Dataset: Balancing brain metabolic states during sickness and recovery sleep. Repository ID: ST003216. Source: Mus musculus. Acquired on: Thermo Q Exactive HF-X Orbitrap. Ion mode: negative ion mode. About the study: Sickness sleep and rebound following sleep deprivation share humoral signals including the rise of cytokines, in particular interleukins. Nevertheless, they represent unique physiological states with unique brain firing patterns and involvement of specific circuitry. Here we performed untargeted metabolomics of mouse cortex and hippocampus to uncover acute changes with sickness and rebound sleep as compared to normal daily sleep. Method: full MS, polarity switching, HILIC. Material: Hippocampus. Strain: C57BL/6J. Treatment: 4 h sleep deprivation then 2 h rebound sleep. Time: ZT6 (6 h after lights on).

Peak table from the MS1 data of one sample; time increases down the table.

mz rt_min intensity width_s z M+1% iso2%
84.009 21.84 1.2e6 51 - - -
85.029 21.84 7.5e5 42 - - -
83.025 21.86 1.0e6 6 - - -
91.030 21.86 6.2e5 5 - - -
107.036 21.86 5.2e5 5 - - -
132.057 21.86 3.9e5 5 - - -
120.057 21.86 3.5e5 5 - - -
237.124 21.92 2.3e6 303 - - -
121.029 22.00 4.0e6 7 - - -
112.052 22.00 1.4e6 13 - - -
91.022 22.03 4.2e6 5 - - -
128.035 22.05 4.5e6 6 - - -
101.061 22.05 4.0e6 10 - - -
84.009 22.05 1.2e6 33 - - -
91.022 22.07 4.5e6 11 - - -
93.034 22.07 3.5e6 15 - - -
128.035 22.09 4.6e6 3 - - -
96.970 22.09 1.8e6 32 - - -
83.025 22.13 6.0e5 16 - - -
128.035 22.15 4.6e6 10 - - -
138.020 22.15 3.3e6 7 - - -
112.052 22.15 1.5e6 15 - - -
121.029 22.30 4.1e6 36 - - -
143.108 22.30 3.0e6 8 - - -
174.041 22.30 2.5e6 31 - - -
148.052 22.34 4.5e6 5 - - -
145.052 22.34 4.2e6 6 - - -
171.067 22.34 3.9e6 5 - - -
131.036 22.34 3.9e6 6 - - -
157.052 22.34 3.6e6 6 - - -
134.036 22.34 3.5e6 5 - - -
159.068 22.34 3.5e6 6 - - -
133.052 22.34 3.5e6 5 - - -
121.029 22.34 3.4e6 11 - - -
91.030 22.34 3.4e6 5 - - -
136.051 22.34 3.1e6 5 - - -
122.036 22.34 3.0e6 5 - - -
120.057 22.34 3.0e6 5 - - -
83.025 22.34 2.9e6 5 - - -
147.068 22.34 2.7e6 5 - - -
175.062 22.34 2.7e6 7 - - -
124.051 22.34 2.6e6 5 - - -
130.041 22.34 2.6e6 5 - - -
150.067 22.34 2.3e6 5 - - -
177.078 22.34 2.3e6 6 - - -
118.041 22.34 2.2e6 5 - - -
108.020 22.34 2.2e6 6 - - -
173.083 22.34 2.1e6 5 - - -
82.041 22.34 1.8e6 5 - - -
162.067 22.34 1.8e6 5 - - -
123.056 22.34 1.7e6 5 - - -
186.078 22.34 1.6e6 7 - - -
92.025 22.34 1.6e6 5 - - -
105.046 22.34 1.6e6 5 - - -
112.052 22.34 1.5e6 7 - - -
172.063 22.34 1.4e6 7 - - -
149.047 22.34 1.4e6 5 - - -
198.078 22.34 1.4e6 7 - - -
146.072 22.34 1.4e6 6 - - -
144.057 22.34 1.3e6 7 - - -
110.036 22.34 1.2e6 5 - - -
90.010 22.34 1.2e6 8 - - -
187.062 22.34 1.1e6 5 - - -
161.047 22.34 1.1e6 5 - - -
160.052 22.34 1.0e6 6 - - -
135.068 22.34 1.0e6 6 - - -
173.047 22.34 1.0e6 5 - - -
138.067 22.34 1.0e6 5 - - -
134.072 22.34 9.5e5 6 - - -
95.025 22.34 9.3e5 5 - - -
111.020 22.34 9.1e5 5 - - -
166.062 22.34 8.7e5 9 - - -
185.083 22.34 8.4e5 5 - - -
164.046 22.34 8.3e5 8 - - -
121.041 22.34 8.2e5 5 - - -
126.031 22.34 8.2e5 93 - - -
146.036 22.34 8.0e5 7 - - -
108.057 22.34 7.8e5 6 - - -
125.035 22.34 7.6e5 5 - - -
152.046 22.34 7.4e5 6 - - -
112.041 22.34 7.2e5 5 - - -
135.056 22.34 7.0e5 7 - - -
137.036 22.34 6.9e5 5 - - -
201.078 22.34 6.8e5 5 - - -
111.056 22.34 6.0e5 5 - - -
127.051 22.34 5.8e5 5 - - -
159.031 22.34 5.8e5 5 - - -
161.083 22.34 5.8e5 7 - - -
140.046 22.34 5.7e5 5 - - -
162.078 22.34 5.5e5 9 - - -
93.009 22.34 5.4e5 8 - - -
81.046 22.34 5.2e5 5 - - -
97.041 22.34 5.1e5 5 - - -
116.025 22.34 5.0e5 7 - - -
123.020 22.34 4.8e5 6 - - -
199.062 22.34 4.7e5 5 - - -
164.083 22.34 4.6e5 5 - - -
139.051 22.34 4.5e5 5 - - -
135.031 22.34 4.4e5 6 - - -
147.030 22.34 4.4e5 5 - - -
